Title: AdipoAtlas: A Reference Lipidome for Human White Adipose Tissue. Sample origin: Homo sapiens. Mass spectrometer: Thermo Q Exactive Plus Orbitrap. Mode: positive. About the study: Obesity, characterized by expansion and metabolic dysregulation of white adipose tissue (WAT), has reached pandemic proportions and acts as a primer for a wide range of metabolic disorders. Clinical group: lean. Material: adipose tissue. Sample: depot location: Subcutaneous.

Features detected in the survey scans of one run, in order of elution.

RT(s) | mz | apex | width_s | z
1110 | 820.621 | 1.7e6 | 25 | -
1110 | 800.616 | 1.7e6 | 16 | -
1110 | 747.598 | 1.3e6 | 9 | 1
1110 | 572.538 | 8.2e5 | 9 | -
1110 | 768.576 | 7.8e5 | 9 | -
1110 | 834.559 | 6.8e5 | 11 | -
1110 | 767.601 | 5.9e5 | 14 | 1
1111 | 141.000 | 4.2e6 | 6 | -
1112 | 159.011 | 1.9e6 | 6 | -
1112 | 782.546 | 5.5e5 | 12 | 1
1113 | 214.095 | 1.4e6 | 32 | -
1113 | 834.598 | 3.9e6 | 12 | -
1113 | 184.073 | 2.3e6 | 8 | -
1113 | 741.559 | 1.5e6 | 16 | -
1114 | 214.084 | 1.3e6 | 8 | -
1115 | 767.575 | 4.0e6 | 16 | -
1115 | 740.556 | 3.3e6 | 15 | -
1115 | 816.587 | 2.5e6 | 13 | 1
1115 | 835.601 | 2.0e6 | 11 | -
1115 | 796.583 | 1.1e6 | 15 | 1
1116 | 679.431 | 5.8e5 | 11 | -
1116 | 729.562 | 1.5e6 | 12 | -
1116 | 663.453 | 9.4e5 | 2 | 1
1116 | 784.585 | 5.8e5 | 2 | -
1117 | 158.154 | 7.6e5 | 12 | -
1117 | 771.572 | 5.6e5 | 13 | -
1117 | 118.065 | 2.1e6 | 39 | -
1117 | 177.055 | 1.9e6 | 4 | -
1118 | 725.528 | 5.1e5 | 13 | -
1119 | 728.558 | 3.5e6 | 11 | -
1119 | 770.569 | 9.9e5 | 12 | -
1119 | 620.533 | 7.6e5 | 10 | -
1119 | 602.522 | 3.3e6 | 9 | 1
1119 | 184.073 | 1.7e6 | 5 | -
1119 | 724.524 | 1.3e6 | 12 | -
1120 | 141.000 | 4.3e6 | 4 | -
1120 | 214.084 | 1.6e6 | 6 | -
1121 | 177.055 | 2.0e6 | 8 | -
1121 | 824.616 | 8.6e5 | 13 | 1
1121 | 631.469 | 3.5e6 | 26 | 1
